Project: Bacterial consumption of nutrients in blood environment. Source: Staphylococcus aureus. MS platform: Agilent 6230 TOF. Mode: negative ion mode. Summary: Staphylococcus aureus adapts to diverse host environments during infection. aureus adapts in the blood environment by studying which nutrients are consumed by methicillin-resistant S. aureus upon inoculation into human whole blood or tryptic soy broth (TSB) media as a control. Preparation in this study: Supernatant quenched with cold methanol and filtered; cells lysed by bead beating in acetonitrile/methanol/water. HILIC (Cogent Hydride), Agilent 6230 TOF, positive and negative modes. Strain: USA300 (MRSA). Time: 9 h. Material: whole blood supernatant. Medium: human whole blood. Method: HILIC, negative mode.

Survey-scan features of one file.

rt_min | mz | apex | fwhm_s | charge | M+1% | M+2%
10.50 | 182.987 | 1.1e4 | 5 | - | - | -
10.50 | 351.091 | 8.4e3 | 21 | - | - | -
10.50 | 286.951 | 7.6e3 | 8 | - | - | -
10.52 | 326.186 | 7.8e3 | 89 | - | - | -
10.52 | 162.948 | 6.5e3 | 17 | - | - | -
10.52 | 340.223 | 5.9e3 | 10 | - | - | -
10.54 | 474.843 | 1.1e4 | 104 | - | - | -
10.55 | 145.973 | 2.2e4 | 84 | - | - | -
10.55 | 542.830 | 1.1e4 | 104 | - | - | -
10.55 | 300.077 | 8.0e3 | 11 | - | - | -
10.55 | 425.080 | 6.7e3 | 9 | - | - | -
10.55 | 162.942 | 6.6e3 | 25 | - | - | -
10.55 | 156.964 | 6.3e3 | 8 | - | - | -
10.55 | 846.729 | 6.0e3 | 56 | - | - | -
10.57 | 250.128 | 8.9e3 | 13 | - | - | -
10.57 | 264.108 | 7.4e3 | 21 | - | - | -
10.57 | 362.940 | 6.2e3 | 164 | - | - | -
10.59 | 90.130 | 1.2e4 | 15 | - | - | -
10.59 | 111.859 | 1.0e4 | 14 | - | - | -
10.59 | 628.792 | 7.8e3 | 93 | - | - | -
10.59 | 379.133 | 6.7e3 | 8 | - | - | -
10.60 | 269.085 | 2.6e4 | 23 | - | - | -
10.60 | 271.076 | 7.0e3 | 23 | - | - | -
10.62 | 182.989 | 9.7e3 | 8 | - | - | -
10.62 | 334.926 | 6.8e3 | 22 | - | - | -
10.64 | 307.067 | 7.6e3 | 10 | - | - | -
10.64 | 1037.996 | 7.4e3 | 39 | - | - | -
10.64 | 286.076 | 7.1e3 | 9 | - | - | -
10.64 | 154.033 | 5.9e3 | 40 | - | - | -
10.65 | 626.791 | 9.8e3 | 107 | - | - | -
10.67 | 322.893 | 1.3e4 | 119 | - | - | -
10.67 | 349.101 | 1.0e4 | 23 | - | - | -
10.67 | 132.917 | 7.5e3 | 27 | - | - | -
10.67 | 408.854 | 5.9e3 | 64 | - | - | -
10.69 | 253.038 | 7.2e3 | 8 | - | - | -
10.69 | 262.908 | 6.2e3 | 4 | - | - | -
10.70 | 338.084 | 7.4e3 | 6 | - | - | -
10.72 | 830.750 | 6.9e3 | 69 | - | - | -
10.74 | 196.022 | 6.7e3 | 12 | - | - | -
10.74 | 301.997 | 6.2e3 | 17 | - | - | -
10.74 | 270.061 | 6.2e3 | 6 | - | - | -
10.75 | 856.751 | 7.4e3 | 91 | - | - | -
10.75 | 214.954 | 6.0e3 | 9 | - | - | -
10.77 | 620.844 | 1.7e4 | 103 | - | - | -
10.77 | 266.936 | 1.3e4 | 77 | - | - | -
10.77 | 672.845 | 6.5e3 | 11 | - | - | -
10.77 | 251.095 | 6.2e3 | 8 | - | - | -
10.79 | 213.941 | 2.5e4 | 45 | - | - | -
10.79 | 678.803 | 1.0e4 | 88 | - | - | -
10.79 | 814.773 | 6.6e3 | 41 | - | - | -
10.79 | 63.985 | 6.3e3 | 28 | - | - | -
10.82 | 254.904 | 1.3e4 | 113 | - | - | -
10.82 | 216.020 | 6.4e3 | 31 | - | - | -
10.82 | 680.805 | 6.2e3 | 8 | - | - | -
10.84 | 256.902 | 6.2e3 | 18 | - | - | -
10.84 | 284.004 | 5.8e3 | 8 | - | - | -
10.85 | 250.114 | 1.2e4 | 12 | - | - | -
10.85 | 198.951 | 9.3e3 | 47 | - | - | -
10.85 | 250.965 | 7.1e3 | 16 | - | - | -
10.85 | 270.055 | 6.8e3 | 27 | - | - | -
10.87 | 213.942 | 2.2e4 | 10 | - | - | -
10.87 | 302.098 | 1.4e4 | 9 | - | - | -
10.89 | 580.313 | 1.2e4 | 7 | - | - | -
10.89 | 365.096 | 1.2e4 | 12 | - | - | -
10.89 | 406.858 | 9.7e3 | 49 | - | - | -
10.89 | 313.088 | 8.8e3 | 13 | - | - | -
10.89 | 762.765 | 8.3e3 | 99 | - | - | -
10.89 | 364.873 | 7.1e3 | 22 | - | - | -
10.89 | 63.984 | 6.9e3 | 29 | - | - | -
10.89 | 272.079 | 6.0e3 | 12 | - | - | -
10.90 | 274.947 | 1.1e4 | 51 | - | - | -
10.90 | 226.048 | 1.0e4 | 21 | - | - | -
10.90 | 256.952 | 8.4e3 | 59 | - | - | -
10.90 | 696.779 | 6.6e3 | 109 | - | - | -
10.90 | 214.959 | 6.6e3 | 34 | - | - | -
10.92 | 293.046 | 5.9e3 | 35 | - | - | -
10.94 | 153.974 | 8.4e3 | 52 | - | - | -
10.95 | 704.804 | 1.3e4 | 104 | - | - | -
10.97 | 154.973 | 2.0e4 | 61 | - | - | -
10.97 | 155.005 | 1.1e4 | 24 | - | - | -
10.97 | 262.912 | 7.7e3 | 43 | - | - | -
10.99 | 302.999 | 1.1e4 | 59 | - | - | -
11.00 | 552.857 | 2.1e4 | 103 | - | - | -
11.00 | 158.987 | 1.8e4 | 13 | - | - | -
11.00 | 220.943 | 1.6e4 | 37 | - | - | -
11.00 | 310.114 | 1.5e4 | 9 | - | - | -
11.00 | 390.880 | 1.2e4 | 99 | - | - | -
11.00 | 264.108 | 1.1e4 | 9 | - | - | -
11.00 | 746.790 | 8.9e3 | 82 | - | - | -
11.02 | 680.800 | 5.9e3 | 72 | - | - | -
11.04 | 213.945 | 1.8e4 | 10 | - | - | -
11.04 | 300.074 | 7.0e3 | 6 | - | - | -
11.04 | 251.101 | 6.5e3 | 15 | - | - | -
11.04 | 78.964 | 6.5e3 | 83 | - | - | -
11.05 | 279.076 | 2.1e4 | 20 | - | - | -
11.05 | 211.087 | 9.4e3 | 7 | - | - | -
11.05 | 260.909 | 7.2e3 | 64 | - | - | -
11.07 | 194.101 | 1.8e4 | 16 | - | - | -
11.07 | 250.129 | 9.0e3 | 38 | - | - | -
11.07 | 160.956 | 6.9e3 | 8 | - | - | -
11.07 | 224.997 | 6.7e3 | 28 | - | - | -
11.09 | 248.041 | 7.8e3 | 5 | - | - | -
11.10 | 182.985 | 1.3e4 | 61 | - | - | -
11.10 | 283.007 | 1.2e4 | 39 | - | - | -
11.10 | 544.828 | 6.7e3 | 76 | - | - | -
11.10 | 127.987 | 6.2e3 | 127 | - | - | -
11.12 | 604.869 | 1.6e4 | 72 | - | - | -
11.12 | 155.003 | 1.2e4 | 8 | - | - | -
11.12 | 772.790 | 1.1e4 | 89 | - | - | -
11.12 | 155.051 | 6.6e3 | 24 | - | - | -
11.14 | 274.949 | 1.2e4 | 14 | - | - | -
11.14 | 756.813 | 8.8e3 | 69 | - | - | -
11.14 | 558.808 | 6.4e3 | 23 | - | - | -
11.15 | 610.817 | 1.1e4 | 86 | - | - | -
11.17 | 468.896 | 2.4e4 | 92 | - | - | -
11.17 | 580.311 | 7.7e3 | 7 | - | - | -
11.17 | 840.773 | 6.5e3 | 67 | - | - | -
11.17 | 397.079 | 6.2e3 | 9 | - | - | -
11.19 | 274.176 | 2.0e4 | 9 | - | - | -
11.19 | 291.166 | 9.9e3 | 10 | - | - | -
11.19 | 521.913 | 7.7e3 | 148 | - | - | -
11.19 | 248.037 | 7.0e3 | 23 | - | - | -
11.19 | 476.842 | 5.9e3 | 111 | - | - | -
11.20 | 111.862 | 1.1e4 | 6 | - | - | -
11.22 | 264.146 | 9.7e3 | 9 | - | - | -
11.24 | 302.098 | 1.2e4 | 6 | - | - | -
11.24 | 688.829 | 1.2e4 | 83 | - | - | -
11.24 | 594.842 | 1.1e4 | 77 | - | - | -
11.24 | 672.852 | 9.8e3 | 67 | - | - | -
11.24 | 370.087 | 5.8e3 | 8 | - | - | -
11.25 | 1038.013 | 7.4e3 | 8 | - | - | -
11.27 | 578.866 | 6.7e3 | 34 | - | - | -
11.27 | 300.065 | 6.2e3 | 20 | - | - | -
11.29 | 458.868 | 1.1e4 | 92 | - | - | -
11.29 | 265.942 | 9.9e3 | 97 | - | - | -
11.29 | 730.814 | 7.7e3 | 48 | - | - | -
11.29 | 460.867 | 6.1e3 | 95 | - | - | -
11.30 | 536.883 | 2.3e4 | 86 | 1 | 15 | 19
11.30 | 213.940 | 2.2e4 | 25 | - | - | -
11.30 | 662.827 | 9.2e3 | 80 | - | - | -
11.30 | 157.010 | 8.3e3 | 72 | - | - | -
11.30 | 510.881 | 6.4e3 | 34 | - | - | -
11.32 | 90.131 | 1.4e4 | 40 | - | - | -
11.32 | 306.919 | 1.3e4 | 83 | - | - | -
11.34 | 186.917 | 1.1e4 | 155 | - | - | -
11.34 | 392.880 | 6.3e3 | 76 | - | - | -
11.35 | 136.862 | 1.7e4 | 50 | - | - | -
11.35 | 748.313 | 9.1e3 | 7 | 1 | 60 | 50
11.35 | 256.950 | 7.9e3 | 8 | - | - | -
11.35 | 792.850 | 7.0e3 | 29 | - | - | -
11.35 | 596.839 | 6.3e3 | 72 | - | - | -
11.35 | 324.891 | 6.1e3 | 55 | - | - | -
11.35 | 748.785 | 6.0e3 | 69 | - | - | -
11.37 | 57.976 | 1.1e4 | 155 | - | - | -
11.37 | 526.856 | 1.0e4 | 79 | - | - | -
11.37 | 740.831 | 6.2e3 | 15 | - | - | -
11.37 | 92.927 | 6.1e3 | 10 | - | - | -
11.42 | 728.332 | 1.9e4 | 8 | 1 | 45 | -
11.42 | 111.859 | 1.3e4 | 12 | - | - | -
11.42 | 397.082 | 1.0e4 | 7 | - | - | -
11.42 | 682.328 | 8.4e3 | 7 | 1 | 43 | -
11.45 | 160.954 | 7.4e3 | 61 | - | - | -
11.45 | 240.930 | 7.3e3 | 31 | - | - | -
11.45 | 176.948 | 6.2e3 | 6 | - | - | -
11.47 | 306.010 | 1.4e4 | 6 | - | - | -
11.47 | 358.024 | 1.1e4 | 9 | - | - | -
11.47 | 331.110 | 9.9e3 | 5 | - | - | -
11.47 | 426.012 | 7.6e3 | 8 | - | - | -
11.47 | 441.984 | 7.1e3 | 7 | - | - | -
11.47 | 493.998 | 6.1e3 | 6 | - | - | -
11.49 | 96.969 | 1.9e4 | 124 | - | - | -
11.49 | 775.325 | 9.4e3 | 9 | - | - | -
11.49 | 157.011 | 8.5e3 | 9 | - | - | -
11.49 | 190.042 | 7.9e3 | 12 | - | - | -
11.49 | 373.999 | 7.3e3 | 6 | - | - | -
11.49 | 362.942 | 6.2e3 | 22 | - | - | -
11.50 | 274.175 | 1.4e4 | 10 | - | - | -
11.50 | 176.045 | 1.3e4 | 33 | - | - | -
11.50 | 264.146 | 9.2e3 | 8 | - | - | -
11.50 | 214.010 | 7.4e3 | 11 | - | - | -
11.52 | 291.165 | 9.2e3 | 9 | - | - | -
11.52 | 300.060 | 6.1e3 | 17 | - | - | -
11.55 | 646.851 | 6.4e3 | 15 | - | - | -
11.55 | 164.951 | 6.0e3 | 42 | - | - | -
11.57 | 452.921 | 1.6e4 | 63 | - | - | -
11.57 | 348.903 | 9.1e3 | 9 | - | - | -
11.57 | 578.869 | 7.7e3 | 16 | - | - | -
11.57 | 379.156 | 6.2e3 | 39 | - | - | -
11.59 | 218.953 | 3.0e4 | 5 | - | - | -
11.59 | 301.000 | 6.6e3 | 6 | - | - | -
11.59 | 308.917 | 6.5e3 | 55 | - | - | -
11.59 | 379.153 | 6.4e3 | 23 | - | - | -
11.60 | 213.943 | 2.0e4 | 11 | - | - | -
11.60 | 301.072 | 9.7e3 | 15 | - | - | -
11.60 | 442.894 | 8.1e3 | 65 | - | - | -
11.60 | 284.007 | 7.3e3 | 15 | - | - | -
11.62 | 199.069 | 2.2e4 | 7 | - | - | -
11.62 | 588.888 | 8.9e3 | 50 | - | - | -
11.62 | 549.079 | 8.3e3 | 34 | - | - | -
11.62 | 289.054 | 7.3e3 | 8 | - | - | -
11.62 | 180.845 | 6.9e3 | 14 | - | - | -
11.62 | 284.012 | 6.4e3 | 19 | - | - | -
11.62 | 295.042 | 6.2e3 | 8 | - | - | -
11.62 | 295.099 | 6.1e3 | 9 | - | - | -
11.62 | 162.944 | 5.8e3 | 13 | - | - | -
11.64 | 374.906 | 9.8e3 | 67 | - | - | -
11.64 | 235.032 | 7.1e3 | 7 | - | - | -
11.65 | 1021.650 | 1.1e4 | 12 | - | - | -
11.65 | 197.024 | 7.7e3 | 16 | - | - | -
11.67 | 238.023 | 6.8e3 | 5 | - | - | -
11.69 | 223.046 | 2.9e4 | 31 | - | - | -
11.69 | 286.027 | 2.3e4 | 37 | - | - | -
11.69 | 339.217 | 1.6e4 | 44 | - | - | -
11.69 | 331.110 | 1.0e4 | 5 | - | - | -
11.69 | 306.011 | 9.7e3 | 6 | - | - | -
11.70 | 155.061 | 2.5e4 | 8 | - | - | -
11.70 | 212.015 | 1.3e4 | 6 | - | - | -
11.70 | 130.963 | 1.1e4 | 11 | - | - | -
11.70 | 301.066 | 9.5e3 | 9 | - | - | -
11.70 | 187.972 | 6.4e3 | 24 | - | - | -
11.70 | 365.126 | 6.1e3 | 13 | - | - | -
11.70 | 269.126 | 6.0e3 | 7 | - | - | -
11.70 | 65.999 | 5.9e3 | 9 | - | - | -
11.72 | 322.148 | 2.3e4 | 5 | - | - | -
11.72 | 421.144 | 1.5e4 | 9 | - | - | -
11.72 | 375.138 | 1.1e4 | 14 | - | - | -
11.74 | 158.980 | 2.7e4 | 5 | - | - | -
11.74 | 318.116 | 2.3e4 | 25 | - | - | -
11.74 | 160.955 | 1.3e4 | 14 | - | - | -
11.74 | 485.033 | 1.0e4 | 9 | - | - | -
11.74 | 443.132 | 8.5e3 | 12 | - | - | -
11.74 | 449.157 | 7.4e3 | 7 | - | - | -
11.74 | 152.994 | 7.4e3 | 40 | - | - | -
11.74 | 251.096 | 6.3e3 | 13 | - | - | -
11.75 | 297.045 | 2.1e4 | 9 | - | - | -
11.75 | 417.047 | 1.7e4 | 9 | - | - | -
11.75 | 191.102 | 1.0e4 | 9 | - | - | -
11.75 | 273.951 | 9.4e3 | 17 | - | - | -
11.75 | 301.071 | 9.3e3 | 11 | - | - | -
11.75 | 241.087 | 8.8e3 | 17 | - | - | -
11.75 | 501.007 | 8.8e3 | 10 | - | - | -
11.75 | 1038.003 | 8.2e3 | 30 | - | - | -
11.75 | 334.928 | 7.8e3 | 56 | - | - | -
11.75 | 205.966 | 7.6e3 | 18 | - | - | -
11.77 | 145.096 | 2.5e4 | 8 | - | - | -
11.77 | 194.974 | 2.1e4 | 117 | - | - | -
11.77 | 256.955 | 1.8e4 | 21 | - | - | -
11.77 | 349.061 | 1.6e4 | 10 | - | - | -
11.77 | 156.962 | 1.6e4 | 33 | - | - | -
11.77 | 203.054 | 1.4e4 | 12 | - | - | -
11.77 | 365.036 | 1.1e4 | 17 | - | - | -
11.77 | 568.996 | 8.4e3 | 9 | - | - | -
11.77 | 433.023 | 7.9e3 | 9 | - | - | -
11.77 | 636.981 | 7.9e3 | 8 | - | - | -
11.77 | 553.021 | 7.8e3 | 10 | - | - | -
11.77 | 178.947 | 6.8e3 | 9 | - | - | -
11.79 | 145.045 | 2.4e4 | 7 | - | - | -
11.79 | 283.009 | 2.3e4 | 21 | - | - | -
11.79 | 220.955 | 1.9e4 | 26 | - | - | -
11.79 | 238.931 | 1.8e4 | 74 | - | - | -
11.79 | 206.959 | 1.8e4 | 15 | - | - | -
11.79 | 159.064 | 1.4e4 | 14 | - | - | -
11.79 | 89.024 | 1.3e4 | 38 | - | - | -
11.79 | 295.043 | 1.2e4 | 7 | - | - | -
11.79 | 299.165 | 1.0e4 | 6 | - | - | -
11.79 | 219.961 | 1.0e4 | 20 | - | - | -
11.79 | 250.131 | 8.5e3 | 26 | - | - | -
11.79 | 333.934 | 6.0e3 | 9 | - | - | -
11.80 | 274.948 | 2.7e4 | 19 | - | - | -
11.80 | 286.951 | 1.9e4 | 24 | 1 | 24 | -
11.80 | 1021.639 | 1.1e4 | 14 | - | - | -
11.80 | 182.989 | 1.1e4 | 11 | - | - | -
11.80 | 188.967 | 1.1e4 | 19 | - | - | -
11.80 | 224.995 | 1.0e4 | 12 | - | - | -
11.80 | 921.676 | 7.0e3 | 10 | 1 | 73 | -
11.80 | 99.972 | 6.3e3 | 65 | - | - | -
11.82 | 213.952 | 1.8e4 | 6 | - | - | -
11.82 | 297.150 | 1.7e4 | 138 | - | - | -
11.82 | 226.047 | 1.2e4 | 52 | - | - | -
11.82 | 203.966 | 9.7e3 | 13 | - | - | -
11.82 | 248.040 | 9.7e3 | 37 | - | - | -
11.82 | 251.098 | 6.3e3 | 7 | - | - | -
11.82 | 94.011 | 5.9e3 | 60 | - | - | -
11.82 | 365.133 | 5.9e3 | 11 | - | - | -
11.82 | 344.994 | 5.9e3 | 5 | - | - | -
11.84 | 104.953 | 2.4e4 | 104 | - | - | -
11.84 | 124.990 | 1.8e4 | 66 | - | - | -
11.84 | 178.944 | 9.6e3 | 29 | - | - | -
11.84 | 289.057 | 7.9e3 | 13 | - | - | -
11.84 | 92.927 | 7.9e3 | 29 | - | - | -
11.84 | 224.948 | 7.8e3 | 19 | - | - | -
11.84 | 168.077 | 6.5e3 | 5 | - | - | -
11.84 | 459.216 | 6.4e3 | 30 | - | - | -
11.84 | 177.067 | 6.2e3 | 7 | - | - | -
11.85 | 111.863 | 1.3e4 | 20 | - | - | -
11.85 | 288.948 | 1.1e4 | 14 | - | - | -
11.85 | 176.947 | 1.1e4 | 13 | - | - | -
11.87 | 339.212 | 1.5e4 | 7 | 1 | 32 | -
11.87 | 217.018 | 1.3e4 | 7 | - | - | -
11.87 | 157.008 | 1.2e4 | 37 | - | - | -
11.87 | 240.091 | 1.1e4 | 11 | - | - | -
11.87 | 180.842 | 1.0e4 | 7 | - | - | -
11.87 | 270.055 | 8.9e3 | 43 | - | - | -
11.87 | 235.035 | 8.2e3 | 13 | - | - | -
11.87 | 514.891 | 7.2e3 | 399 | - | - | -
11.89 | 130.960 | 1.8e4 | 13 | - | - | -
11.89 | 362.941 | 1.2e4 | 5 | - | - | -
11.89 | 394.892 | 8.6e3 | 21 | - | - | -
11.89 | 446.903 | 7.4e3 | 9 | - | - | -
11.89 | 293.049 | 7.1e3 | 9 | - | - | -
11.90 | 134.948 | 1.9e4 | 16 | - | - | -
11.90 | 176.842 | 1.2e4 | 11 | - | - | -
11.90 | 182.983 | 8.4e3 | 14 | - | - | -
11.90 | 517.256 | 7.8e3 | 44 | 1 | 51 | -
11.90 | 150.947 | 7.0e3 | 17 | - | - | -
11.92 | 190.928 | 2.1e4 | 13 | - | - | -
11.92 | 294.952 | 1.6e4 | 12 | 1 | 30 | -
11.92 | 222.955 | 1.1e4 | 27 | - | - | -
11.92 | 327.064 | 8.1e3 | 8 | - | - | -
11.92 | 273.956 | 6.1e3 | 7 | - | - | -
11.94 | 153.973 | 2.6e4 | 21 | - | - | -
11.94 | 90.125 | 1.4e4 | 6 | - | - | -
11.94 | 259.077 | 1.1e4 | 6 | - | - | -
11.94 | 318.916 | 8.4e3 | 9 | - | - | -
11.94 | 984.992 | 6.4e3 | 46 | - | - | -
11.94 | 320.898 | 6.1e3 | 7 | - | - | -
11.94 | 302.917 | 6.0e3 | 11 | - | - | -
11.95 | 103.976 | 3.0e4 | 18 | - | - | -
11.95 | 206.955 | 3.0e4 | 6 | - | - | -
11.95 | 275.055 | 1.4e4 | 4 | - | - | -
11.95 | 240.947 | 1.4e4 | 7 | - | - | -
11.95 | 300.923 | 1.3e4 | 9 | - | - | -
11.95 | 343.042 | 9.4e3 | 6 | - | - | -
11.95 | 411.030 | 8.6e3 | 9 | - | - | -
11.95 | 472.999 | 8.4e3 | 8 | - | - | -
11.95 | 133.991 | 6.0e3 | 16 | - | - | -
11.97 | 172.940 | 2.4e4 | 12 | - | - | -
11.97 | 213.938 | 2.0e4 | 6 | - | - | -
11.97 | 495.303 | 1.6e4 | 13 | 1 | 45 | 51
11.97 | 238.943 | 8.4e3 | 12 | - | - | -
11.97 | 405.016 | 8.2e3 | 5 | - | - | -
11.97 | 330.923 | 7.9e3 | 17 | - | - | -
11.97 | 959.987 | 6.9e3 | 33 | - | - | -
11.97 | 298.937 | 6.1e3 | 17 | - | - | -
11.99 | 280.943 | 1.6e4 | 4 | - | - | -
11.99 | 258.928 | 1.5e4 | 10 | - | - | -
11.99 | 424.906 | 1.1e4 | 9 | - | - | -
11.99 | 334.917 | 7.4e3 | 14 | - | - | -
11.99 | 346.901 | 7.3e3 | 13 | - | - | -
12.00 | 175.963 | 1.4e4 | 8 | - | - | -
12.00 | 121.943 | 1.2e4 | 17 | - | - | -
12.00 | 522.321 | 7.6e3 | 12 | - | - | -
12.00 | 612.834 | 7.0e3 | 8 | - | - | -
12.00 | 332.918 | 6.3e3 | 9 | - | - | -
12.00 | 524.847 | 6.0e3 | 9 | - | - | -
12.02 | 440.886 | 1.5e4 | 79 | - | - | -
12.02 | 339.202 | 9.4e3 | 9 | - | - | -
12.02 | 456.864 | 6.8e3 | 46 | - | - | -
12.02 | 158.846 | 6.7e3 | 12 | - | - | -
12.02 | 362.875 | 6.1e3 | 13 | - | - | -
12.02 | 576.853 | 6.0e3 | 8 | - | - | -
12.04 | 1022.677 | 8.2e3 | 9 | - | - | -
12.05 | 164.835 | 2.2e4 | 10 | - | - | -
12.05 | 280.937 | 1.6e4 | 7 | - | - | -
12.05 | 126.880 | 1.5e4 | 12 | - | - | -
12.05 | 1021.614 | 1.1e4 | 9 | - | - | -
12.05 | 166.923 | 1.1e4 | 16 | - | - | -
12.05 | 308.930 | 9.9e3 | 11 | - | - | -
12.05 | 460.879 | 9.7e3 | 29 | - | - | -
12.05 | 508.872 | 8.1e3 | 12 | - | - | -
12.05 | 690.785 | 6.1e3 | 14 | - | - | -
12.07 | 284.931 | 2.0e4 | 96 | - | - | -
12.07 | 169.873 | 9.5e3 | 11 | - | - | -
12.07 | 128.877 | 9.3e3 | 12 | - | - | -
12.07 | 187.861 | 8.0e3 | 10 | - | - | -
12.07 | 63.984 | 6.8e3 | 26 | - | - | -
12.07 | 191.944 | 6.4e3 | 39 | - | - | -
12.07 | 560.832 | 5.9e3 | 7 | - | - | -
12.09 | 488.875 | 5.9e3 | 62 | - | - | -
12.12 | 548.850 | 2.0e4 | 35 | 1 | 38 | -
12.12 | 186.855 | 8.6e3 | 16 | - | - | -
12.14 | 188.892 | 2.4e4 | 8 | - | - | -
12.14 | 178.966 | 2.2e4 | 11 | - | - | -
12.14 | 140.866 | 2.0e4 | 31 | - | - | -
12.14 | 190.888 | 2.0e4 | 8 | - | - | -
12.14 | 248.850 | 1.6e4 | 27 | - | - | -
12.14 | 192.887 | 1.4e4 | 10 | - | - | -
12.14 | 250.847 | 1.3e4 | 24 | - | - | -
12.14 | 326.758 | 9.0e3 | 5 | - | - | -
12.14 | 195.854 | 8.8e3 | 10 | - | - | -
12.14 | 192.924 | 8.6e3 | 16 | - | - | -
12.14 | 436.868 | 6.2e3 | 17 | - | - | -
12.15 | 246.851 | 1.8e4 | 28 | - | - | -
12.15 | 616.836 | 1.4e4 | 42 | 1 | 32 | -
12.15 | 308.916 | 9.9e3 | 5 | - | - | -
12.15 | 197.855 | 9.1e3 | 18 | - | - | -
12.15 | 146.900 | 7.6e3 | 5 | - | - | -
12.15 | 148.897 | 6.1e3 | 9 | - | - | -
12.15 | 487.880 | 5.9e3 | 43 | - | - | -
12.17 | 392.893 | 1.3e4 | 46 | 1 | 30 | -
